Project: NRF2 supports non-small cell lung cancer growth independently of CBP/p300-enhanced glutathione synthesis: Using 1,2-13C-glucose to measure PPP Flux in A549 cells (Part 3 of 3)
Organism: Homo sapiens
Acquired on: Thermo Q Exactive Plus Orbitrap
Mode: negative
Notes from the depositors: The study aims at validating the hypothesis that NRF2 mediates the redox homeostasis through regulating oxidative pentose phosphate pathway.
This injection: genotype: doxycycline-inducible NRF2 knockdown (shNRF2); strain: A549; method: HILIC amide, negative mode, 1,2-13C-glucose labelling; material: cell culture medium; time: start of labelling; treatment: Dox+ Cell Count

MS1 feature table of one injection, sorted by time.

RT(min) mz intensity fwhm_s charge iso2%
1.95 268.094 8.0e4 3 - -
1.95 66.008 8.1e4 3 - -
1.96 339.904 2.5e5 47 - -
1.96 130.991 9.7e5 1 - -
1.97 256.961 1.1e5 20 - -
1.99 98.023 8.2e5 3 - -
1.99 240.035 1.5e5 16 - -
1.99 262.988 7.6e4 30 - -
1.99 166.017 1.4e5 4 - -
2.00 192.883 1.2e5 36 - -
2.00 606.851 7.8e4 4 - -
2.00 266.078 7.5e4 6 - -
2.01 249.100 4.9e5 5 - -
2.01 114.935 4.5e5 68 - -
2.01 392.846 2.1e5 34 - -
2.01 109.039 1.8e5 7 - -
2.01 89.023 1.4e5 6 - -
2.01 169.873 1.1e5 3 - -
2.01 171.873 1.1e5 19 - -
2.01 258.046 4.2e5 8 - -
2.01 200.998 9.5e4 12 - -
2.02 200.128 1.1e5 7 - -
2.03 98.023 9.4e5 7 - -
2.03 117.054 2.3e5 7 - -
2.03 112.998 7.0e4 8 - -
2.03 394.844 7.0e4 4 - -
2.04 286.912 2.2e5 2 - -
2.04 288.909 1.2e5 2 - -
2.04 248.846 4.7e5 5 - -
2.05 236.952 7.5e5 2 - -
2.05 167.877 3.5e5 38 - -
2.05 169.876 2.9e5 4 - -
2.05 213.879 2.0e5 1 - -
2.05 196.902 2.8e5 2 - -
2.05 237.952 1.2e5 2 - -
2.05 295.085 1.1e5 2 - -
2.06 195.905 1.0e6 3 1 -
2.06 431.228 4.0e5 2 - -
2.06 192.911 3.6e5 2 - -
2.06 230.034 1.8e5 3 - -
2.06 255.822 1.4e5 1 - -
2.06 257.819 1.4e5 2 - -
2.06 242.176 1.2e5 2 - -
2.06 137.009 1.0e5 7 - -
2.06 242.103 9.2e4 4 - -
2.06 329.152 8.0e4 2 - -
2.06 213.016 1.1e6 8 1 55
2.06 310.036 7.0e5 2 1 -
2.06 119.946 5.9e5 3 - -
2.06 112.014 2.5e5 5 - -
2.06 121.943 2.5e5 3 - -
2.06 170.832 2.4e5 5 - -
2.06 243.046 2.0e5 12 - -
2.06 273.056 1.7e5 2 - -
2.06 187.046 1.6e5 3 - -
2.06 201.036 1.2e5 2 - -
2.06 241.050 9.6e4 2 - -
2.06 187.097 9.5e4 7 - -
2.06 284.775 9.0e4 5 - -
2.06 210.842 9.0e4 2 - -
2.06 173.967 8.7e4 5 - -
2.06 144.040 8.6e4 3 - -
2.06 180.041 8.1e4 3 - -
2.06 219.054 8.0e4 4 - -
2.06 340.926 7.7e4 3 - -
2.06 185.045 7.6e4 2 - -
2.06 186.076 6.9e4 6 - -
2.06 173.003 9.8e5 12 - -
2.06 132.867 7.1e5 2 - -
2.06 276.978 3.8e5 3 - -
2.06 300.067 2.6e5 4 - -
2.06 159.904 2.4e5 3 - -
2.06 243.027 2.0e5 3 - -
2.06 168.835 1.9e5 5 - -
2.06 316.890 1.7e5 2 - -
2.06 228.027 1.7e5 3 - -
2.06 186.924 1.5e5 2 - -
2.06 302.091 1.4e5 2 - -
2.06 137.985 1.2e5 4 - -
2.06 268.800 1.1e5 4 - -
2.06 314.083 9.9e4 2 - -
2.06 118.040 9.4e4 4 - -
2.06 216.853 9.3e4 2 - -
2.06 469.141 9.2e4 6 - -
2.06 362.980 8.5e4 6 - -
2.06 315.181 7.5e4 2 - -
2.06 315.067 7.5e4 4 - -
2.06 278.080 7.2e4 1 - -
2.06 161.841 7.0e4 11 - -
2.07 135.970 1.1e6 55 - -
2.07 137.034 7.1e5 6 - -
2.07 398.104 3.6e5 3 1 35
2.07 164.839 2.6e5 4 - -
2.07 321.023 2.3e5 3 - -
2.07 150.888 2.3e5 10 - -
2.07 342.078 1.8e5 4 - -
2.07 173.828 1.7e5 14 - -
2.07 61.019 1.3e5 2 - -
2.07 197.807 1.2e5 6 - -
2.07 240.028 1.1e5 4 - -
2.07 129.990 1.1e5 5 - -
2.07 278.758 9.4e4 3 - -
2.07 302.064 9.4e4 3 - -
2.07 432.232 8.8e4 3 - -
2.07 128.045 8.2e4 3 - -
2.07 270.798 7.7e4 3 - -
2.07 164.022 7.7e4 2 - -
2.07 174.003 7.4e4 8 - -
2.07 309.101 7.2e4 3 - -
2.07 304.107 6.8e4 2 - -
2.07 160.934 7.7e5 3 - -
2.07 171.831 7.3e5 13 - -
2.07 180.839 7.0e5 9 - -
2.07 103.972 6.0e5 3 - -
2.07 174.963 4.2e5 3 1 35
2.07 132.953 3.8e5 10 - -
2.07 371.104 3.6e5 9 1 34
2.07 238.912 3.6e5 3 - -
2.07 162.841 2.9e5 4 - -
2.07 222.968 2.4e5 10 - -
2.07 280.938 1.9e5 2 - -
2.07 273.038 1.3e5 2 - -
2.07 202.828 1.0e5 6 - -
2.07 161.935 9.9e4 2 - -
2.07 262.784 9.3e4 4 - -
2.07 237.916 8.7e4 3 - -
2.07 314.995 8.5e4 12 - -
2.07 137.966 7.6e4 24 - -
2.07 282.934 6.9e4 6 - -
2.08 178.842 9.4e5 9 - -
2.08 275.036 4.3e5 10 - -
2.08 220.970 4.1e5 9 - -
2.08 138.889 3.8e5 10 - -
2.08 152.883 1.7e5 4 - -
2.08 204.825 1.6e5 4 - -
2.08 131.889 1.2e5 6 - -
2.08 153.029 1.2e5 44 - -
2.08 197.957 1.2e5 9 - -
2.08 346.117 8.6e4 4 - -
2.08 357.078 7.8e4 10 - -
2.08 105.969 2.4e5 3 - -
2.08 156.042 2.3e5 5 - -
2.08 60.019 2.0e5 2 - -
2.08 247.041 7.1e4 5 - -
2.09 150.885 1.4e5 4 - -
2.09 442.141 9.1e4 4 - -
2.09 306.011 7.1e4 5 - -
2.10 192.958 2.8e5 9 - -
2.10 560.875 2.4e5 12 - -
2.10 78.950 2.0e5 8 - -
2.10 364.889 1.7e5 6 - -
2.10 170.910 1.5e5 8 - -
2.10 171.888 1.3e5 4 - -
2.10 290.906 8.3e4 5 - -
2.10 158.039 7.5e4 2 - -
2.10 134.897 5.5e5 3 - -
2.10 272.883 4.5e5 3 - -
2.10 134.900 2.0e5 6 - -
2.10 366.886 1.0e5 2 - -
2.10 292.891 7.1e4 5 - -
2.10 100.932 3.4e5 6 - -
2.10 132.885 3.0e5 8 - -
2.10 124.990 3.0e5 7 - -
2.10 235.953 2.8e5 2 - -
2.10 287.911 2.3e5 3 - -
2.10 107.035 2.1e5 2 - -
2.10 268.901 1.9e5 5 - -
2.10 233.924 1.1e5 5 - -
2.10 386.944 8.0e4 5 - -
2.11 209.934 1.0e6 6 1 36
2.11 288.909 6.1e5 6 - -
2.11 178.839 5.0e5 9 - -
2.11 172.957 4.9e5 6 - -
2.11 125.899 2.2e5 5 - -
2.11 236.929 1.6e5 5 - -
2.11 273.883 1.2e5 2 - -
2.11 289.908 8.8e4 5 - -
2.11 238.926 8.4e4 2 - -
2.11 134.883 7.6e4 7 - -
2.11 346.871 1.1e6 8 - -
2.11 128.891 7.0e5 7 - -
2.11 350.867 1.9e5 7 - -
2.11 313.908 1.8e5 5 - -
2.11 134.888 1.7e5 5 - -
2.11 118.968 1.3e5 9 - -
2.11 270.898 1.0e5 2 - -
2.11 173.957 8.5e4 3 - -
2.11 112.895 7.9e4 7 - -
2.11 328.959 7.1e4 5 - -
2.11 385.228 6.8e4 6 - -
2.12 130.888 7.9e5 8 - -
2.12 252.978 1.9e5 6 - -
2.12 562.873 1.4e5 6 - -
2.12 127.896 9.4e4 11 - -
2.12 250.981 5.8e5 7 - -
2.12 134.944 2.0e5 5 - -
2.12 300.968 1.6e5 5 - -
2.12 333.916 1.0e5 2 - -
2.12 121.051 1.0e5 6 - -
2.12 172.842 9.3e4 7 - -
